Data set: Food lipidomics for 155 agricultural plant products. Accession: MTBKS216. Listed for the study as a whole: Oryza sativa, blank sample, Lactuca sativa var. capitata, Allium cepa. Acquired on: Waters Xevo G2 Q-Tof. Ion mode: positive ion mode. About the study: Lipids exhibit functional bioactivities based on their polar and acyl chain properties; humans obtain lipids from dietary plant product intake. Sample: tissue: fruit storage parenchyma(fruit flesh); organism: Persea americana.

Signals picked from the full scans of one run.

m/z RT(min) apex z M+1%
335.2576 2.88 3.7e4 - -
303.2675 2.88 3.4e4 - -
299.2354 2.88 8.4e3 - -
301.2521 2.88 7.8e3 - -
319.2616 2.88 5.1e3 1 15
396.3094 2.92 3.6e4 1 26
416.3356 2.92 1.8e4 - -
277.2526 2.92 1.8e4 - -
377.2685 2.92 6.5e3 - -
383.3147 2.95 2.7e5 1 26
423.3076 2.95 1.2e4 - -
805.6133 2.95 1.1e4 - -
333.3161 2.95 4.7e3 - -
305.2840 2.98 2.3e5 1 23
398.3246 2.98 4.9e4 - -
323.2939 2.98 4.3e4 1 23
365.3040 2.98 4.1e4 - -
405.2963 2.98 3.1e4 - -
400.3410 2.98 1.7e4 - -
347.2955 2.98 5.2e3 1 18
367.3192 3.02 1.1e5 1 25
289.2889 3.02 2.7e4 1 25
458.3464 3.02 2.5e4 - -
327.3249 3.02 1.9e4 - -
407.3117 3.02 1.7e4 - -
444.3677 3.02 1.3e4 1 26
427.3396 3.02 9.6e3 - -
386.3313 3.02 5.7e3 - -
408.3095 3.02 4.9e3 - -
792.6358 3.02 4.8e3 - -
409.3287 3.05 1.1e4 1 23
335.2576 3.08 5.6e4 1 23
317.2474 3.08 5.2e4 - -
299.2368 3.08 1.1e4 1 20
407.3093 3.14 1.2e4 - -
309.2409 3.14 7.4e3 - -
307.2981 3.16 6.2e4 1 25
402.3556 3.16 2.1e4 - -
325.3081 3.16 7.5e3 - -
369.3343 3.20 1.5e5 1 27
391.2818 3.20 9.5e4 1 25
387.3452 3.20 4.4e4 1 30
409.3273 3.20 2.2e4 1 23
461.3643 3.20 1.5e4 - -
327.3233 3.20 7.3e3 - -
149.0241 3.20 6.3e3 1 6
279.1580 3.20 5.3e3 1 12
333.3142 3.23 4.2e3 - -
395.3506 3.25 1.0e4 1 24
371.3149 3.26 4.9e3 1 26
668.4475 3.30 4.7e3 - -
585.4155 3.33 4.3e3 1 32
337.2733 3.39 5.4e3 1 24
338.3409 3.41 3.5e4 1 25
594.4705 3.48 6.1e4 1 42
617.4170 3.48 5.1e4 1 41
397.3812 3.48 2.3e4 1 31
652.4532 3.48 1.4e4 1 44
1170.9066 3.48 9.9e3 - -
1175.8615 3.48 5.0e3 1 68
599.4265 3.51 7.6e3 1 41
419.3142 3.53 5.0e4 1 31
568.4234 3.55 8.3e3 - -
551.4209 3.55 4.6e3 1 44
954.6122 3.59 3.4e4 1 56
399.3454 3.59 1.5e4 1 28
655.4733 3.59 8.8e3 - -
746.5550 3.59 4.8e3 1 42
654.4738 3.62 9.8e3 - -
668.5439 3.62 4.4e3 1 34
850.5404 3.64 1.2e4 - -
748.5695 3.69 2.5e4 1 50
930.6131 3.69 1.7e4 - -
762.5481 3.69 9.6e3 - -
619.4365 3.69 8.6e3 1 41
860.5506 3.69 6.5e3 1 43
935.5633 3.69 5.5e3 - -
763.5400 3.69 4.6e3 - -
754.5363 3.70 1.7e4 - -
810.5312 3.70 6.5e3 1 35
708.5733 3.70 6.2e3 - -
321.2782 3.73 1.1e4 1 23
826.5399 3.73 1.1e4 1 52
317.2462 3.73 5.3e3 - -
751.5883 3.75 2.3e4 - -
802.5931 3.76 7.6e3 - -
712.5057 3.76 4.3e3 - -
836.5500 3.77 1.0e4 - -
750.5847 3.78 4.9e4 - -
956.6275 3.78 1.5e4 1 66
752.5949 3.78 9.2e3 - -
235.1689 3.78 4.6e3 1 18
852.5569 3.82 7.3e4 1 49
730.5360 3.82 6.8e4 1 47
780.5510 3.82 2.7e4 1 42
835.5280 3.82 2.1e4 - -
738.5281 3.82 1.9e4 - -
634.4435 3.82 1.4e4 - -
575.5013 3.82 7.3e3 1 36
791.6109 3.82 5.0e3 - -
702.5081 3.82 4.9e3 - -
792.5588 3.86 1.7e5 1 51
714.5487 3.86 7.0e4 1 47
427.3766 3.89 1.9e4 1 32
756.5505 3.92 2.4e5 1 50
764.5416 3.92 2.7e4 1 46
728.5204 3.92 4.8e3 1 44
642.5283 3.92 4.3e3 1 45
932.6267 3.95 1.9e4 1 62
668.5489 3.95 7.9e3 1 48
624.5197 3.95 5.1e3 1 44
591.4949 3.95 4.8e3 - -
745.5599 3.95 4.2e3 - -
768.5588 3.97 3.8e4 1 49
714.5043 3.97 3.2e4 - -
668.5424 3.97 9.9e3 1 38
790.5615 3.97 8.5e3 - -
748.5677 3.97 6.6e3 - -
782.5660 4.01 3.0e5 1 51
958.6427 4.01 1.1e5 1 59
963.6013 4.01 8.3e3 1 52
617.5106 4.01 4.6e3 - -
445.3649 4.01 4.5e3 - -
732.5510 4.08 2.8e5 - -
794.5760 4.08 2.9e4 1 52
704.5219 4.08 1.3e4 1 36
864.5794 4.08 1.3e4 - -
811.6005 4.08 6.7e3 1 30
650.5335 4.08 6.5e3 1 45
934.6429 4.11 5.1e4 1 53
617.4180 4.11 1.9e4 1 43
880.5890 4.11 1.5e4 - -
758.5662 4.15 1.1e6 1 45
766.5561 4.15 3.5e4 1 39
690.5055 4.15 2.7e4 1 38
619.4347 4.15 2.5e4 1 47
730.5354 4.15 1.5e4 1 44
626.5348 4.15 9.6e3 1 33
636.4591 4.15 7.7e3 1 56
780.5490 4.15 6.8e3 - -
817.6198 4.15 4.2e3 - -
770.5726 4.18 1.0e4 - -
960.6605 4.21 3.5e4 1 53
784.5834 4.24 1.4e6 1 47
806.5653 4.24 6.9e3 - -
716.5221 4.27 9.4e4 1 43
652.5513 4.31 1.2e4 1 45
796.5938 4.34 2.0e5 1 52
742.5388 4.34 1.9e5 1 45
773.5865 4.34 5.2e3 1 36
617.5130 4.34 5.2e3 - -
812.6151 4.34 5.1e3 - -
732.5523 4.37 4.5e4 1 44
630.5082 4.37 9.0e3 - -
716.5276 4.37 6.5e3 - -
938.6696 4.41 1.1e4 - -
760.4264 4.41 8.9e3 - -
783.5695 4.41 4.8e3 - -
760.5848 4.44 1.8e6 1 45
772.5922 4.44 5.5e4 - -
430.3792 4.44 1.2e4 - -
774.6020 4.44 8.0e3 - -
429.3735 4.44 6.7e3 - -
819.6419 4.44 5.0e3 - -
962.6777 4.48 6.3e4 - -
964.6859 4.48 1.2e4 - -
786.5987 4.51 2.1e6 1 47
844.6513 4.51 1.0e4 1 50
808.5796 4.51 6.6e3 - -
718.5368 4.55 9.6e4 1 44
606.5080 4.55 5.4e4 1 39
654.5650 4.55 1.4e4 1 25
907.5187 4.55 1.1e4 - -
798.6072 4.58 6.6e4 1 52
744.5527 4.61 8.3e4 1 48
632.5245 4.64 9.4e4 1 43
738.6182 4.64 5.9e3 1 62
582.5083 4.67 3.5e5 1 37
311.2573 4.67 1.4e4 1 28
565.4826 4.67 1.3e4 - -
587.4639 4.67 1.2e4 1 36
623.5355 4.67 8.2e3 - -
594.5098 4.67 8.0e3 1 37
547.4711 4.74 6.8e3 - -
613.4796 4.78 2.4e4 1 45
592.5037 4.78 9.2e3 - -
774.6078 4.78 7.7e3 1 61
629.4551 4.78 5.7e3 - -
608.5233 4.82 1.2e6 1 39
649.5496 4.82 2.8e4 - -
650.5608 4.82 1.8e4 1 29
573.4867 4.82 1.6e4 1 38
1199.0122 4.82 1.5e4 1 97
622.5381 4.82 9.8e3 - -
337.2718 4.82 8.1e3 1 22
800.6230 4.85 1.5e5 1 49
788.6145 4.85 2.0e4 1 51
805.5781 4.85 1.3e4 - -
803.6315 4.85 4.6e3 - -
321.2777 4.88 3.1e4 1 21
